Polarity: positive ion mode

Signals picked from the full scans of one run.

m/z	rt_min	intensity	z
811.904	45.10	1.0e4	-
711.528	45.10	9.8e3	-
728.523	45.13	5.5e4	1
188.020	45.13	2.3e4	-
711.513	45.16	1.4e4	-
817.514	45.16	1.3e4	-
1293.755	45.16	1.2e4	-
726.540	45.16	9.7e3	-
189.018	45.19	1.8e4	-
1083.687	45.19	1.3e4	-
1320.774	45.19	1.0e4	-
540.594	45.19	9.5e3	-
1165.154	45.22	2.0e4	-
1101.628	45.22	2.0e4	1
708.436	45.22	1.9e4	-
707.449	45.22	1.7e4	-
685.466	45.22	1.6e4	-
712.488	45.22	1.6e4	-
725.475	45.22	1.3e4	-
685.507	45.22	1.3e4	-
353.724	45.22	1.2e4	-
1082.495	45.22	1.0e4	-
579.270	45.22	9.2e3	-
266.232	45.25	3.0e4	-
463.131	45.25	2.3e4	-
726.524	45.25	1.2e4	-
726.379	45.25	9.0e3	-
599.503	45.28	2.2e4	-
1165.658	45.28	1.3e4	-
1416.947	45.28	1.2e4	-
810.455	45.28	9.7e3	2
541.614	45.28	9.0e3	-
714.506	45.31	1.1e4	-
1120.651	45.35	8.8e3	-
342.732	45.44	9.3e3	-
1139.852	45.50	9.9e3	-
117.591	45.50	8.9e3	-
724.509	45.53	1.4e4	-
726.326	45.53	9.3e3	-
810.457	45.53	9.2e3	-
556.173	45.56	1.4e4	-
1102.636	45.56	1.4e4	-
725.475	45.56	1.1e4	-
1415.937	45.56	1.1e4	-
342.741	45.56	9.6e3	-
693.449	45.60	2.3e4	-
378.018	45.60	1.5e4	-
1164.651	45.60	1.4e4	-
710.470	45.60	1.3e4	-
1118.795	45.60	1.2e4	-
1020.753	45.60	1.1e4	-
1101.769	45.60	1.0e4	-
629.194	45.63	1.1e4	-
382.029	45.66	2.8e4	-
189.018	45.66	1.9e4	-
708.485	45.66	1.5e4	-
1294.755	45.66	1.4e4	-
545.944	45.66	1.2e4	-
1119.768	45.66	1.1e4	-
770.534	45.66	1.1e4	-
559.363	45.69	1.2e4	-
1062.509	45.69	9.1e3	-
377.048	45.69	8.9e3	-
811.403	45.72	2.5e4	-
574.491	45.72	2.4e4	-
266.233	45.72	2.2e4	-
1086.510	45.72	8.7e3	-
835.518	45.75	1.2e4	-
729.492	45.75	9.2e3	-
188.019	45.78	2.8e4	-
376.021	45.78	1.6e4	-
672.468	45.78	1.2e4	-
726.524	45.78	1.1e4	-
378.049	45.78	1.1e4	-
729.450	45.78	9.1e3	-
338.341	45.78	8.8e3	-
1124.723	45.81	2.1e4	-
1139.568	45.81	8.9e3	-
381.035	45.85	4.3e4	-
707.433	45.85	3.5e4	-
726.493	45.85	1.9e4	1
304.641	45.85	1.8e4	-
1101.615	45.85	1.6e4	1
702.474	45.85	1.3e4	-
377.048	45.85	1.1e4	-
309.997	45.88	2.4e4	-
188.021	45.88	2.3e4	-
600.506	45.88	9.8e3	-
397.383	45.88	9.5e3	-
686.456	45.91	1.2e4	-
683.465	45.91	1.2e4	-
718.547	45.91	1.2e4	-
730.530	45.94	1.4e4	-
311.995	45.94	9.0e3	-
345.282	45.97	1.3e4	-
724.477	45.97	1.1e4	-
378.018	46.00	1.1e4	-
382.029	46.03	2.9e4	-
188.019	46.07	3.0e4	-
1104.706	46.07	1.6e4	-
249.206	46.07	1.4e4	-
308.000	46.10	2.7e4	-
1082.496	46.10	9.8e3	-
1060.513	46.13	1.1e4	-
608.267	46.13	9.9e3	-
740.488	46.13	9.5e3	-
189.018	46.16	1.6e4	-
1394.956	46.16	9.1e3	-
723.460	46.22	1.4e4	-
376.021	46.26	1.7e4	-
575.502	46.29	9.5e3	-
381.035	46.32	4.4e4	-
1133.743	46.32	3.6e4	-
382.029	46.32	3.2e4	-
495.114	46.32	2.7e4	-
1125.614	46.32	1.2e4	-
826.543	46.32	1.0e4	-
707.407	46.32	8.9e3	-
308.000	46.35	2.7e4	-
1320.774	46.35	1.4e4	-
708.441	46.35	9.2e3	-
327.271	46.38	2.8e4	-
709.467	46.38	2.7e4	-
338.342	46.38	1.6e4	-
855.503	46.38	1.1e4	-
717.471	46.38	8.8e3	-
740.523	46.41	2.5e4	-
1134.747	46.41	1.6e4	-
545.944	46.41	1.0e4	-
1139.732	46.41	1.0e4	-
1142.661	46.41	9.5e3	-
835.517	46.41	9.3e3	-
389.111	46.41	9.2e3	-
342.732	46.41	9.2e3	-
482.324	46.44	1.4e4	-
810.939	46.44	1.2e4	-
1132.740	46.48	4.4e4	-
711.513	46.48	1.4e4	-
810.454	46.48	1.0e4	-
1123.717	46.51	3.3e4	1
1415.941	46.51	1.2e4	-
188.019	46.54	2.8e4	-
1119.653	46.54	1.9e4	-
189.018	46.54	1.6e4	-
672.469	46.54	1.0e4	-
1060.511	46.57	1.1e4	-
1125.598	46.57	9.4e3	-
1084.516	46.57	9.2e3	-
712.487	46.60	1.4e4	-
1023.784	46.60	1.2e4	-
710.500	46.60	1.1e4	-
309.997	46.63	2.4e4	-
266.232	46.63	1.9e4	-
1418.959	46.63	9.1e3	-
253.086	46.66	1.8e4	-
353.733	46.66	1.3e4	-
1125.608	46.66	1.1e4	-
609.269	46.69	2.0e4	-
726.471	46.69	1.7e4	-
117.589	46.69	1.4e4	-
683.465	46.69	1.1e4	-
700.500	46.69	1.0e4	-
685.466	46.69	9.0e3	-
377.037	46.72	2.3e4	-
188.017	46.72	2.2e4	-
803.564	46.72	1.1e4	-
378.048	46.72	9.5e3	-
188.019	46.75	2.6e4	-
495.114	46.75	2.4e4	-
249.206	46.75	1.4e4	-
1106.672	46.75	1.3e4	-
1123.533	46.75	1.0e4	-
382.029	46.79	3.1e4	-
699.496	46.79	2.3e4	-
284.295	46.79	1.3e4	-
1417.954	46.79	1.3e4	-
757.558	46.82	2.5e4	-
596.475	46.82	1.7e4	-
189.018	46.82	1.7e4	-
1139.576	46.82	9.1e3	-
537.149	46.85	1.7e4	-
1415.942	46.85	1.2e4	-
325.321	46.85	9.5e3	-
811.904	46.85	8.7e3	-
308.000	46.88	2.9e4	-
378.018	46.88	1.7e4	-
855.502	46.88	1.5e4	-
541.281	46.91	3.3e4	-
1118.654	46.91	2.0e4	-
376.021	46.91	2.0e4	-
726.525	46.91	1.4e4	-
711.470	46.91	1.1e4	-
724.465	46.91	9.6e3	-
664.491	46.94	1.2e4	-
685.467	46.97	2.3e4	-
555.175	46.97	1.9e4	-
707.450	46.97	1.7e4	-
729.447	46.97	1.5e4	-
266.232	47.00	2.0e4	-
716.459	47.00	1.5e4	-
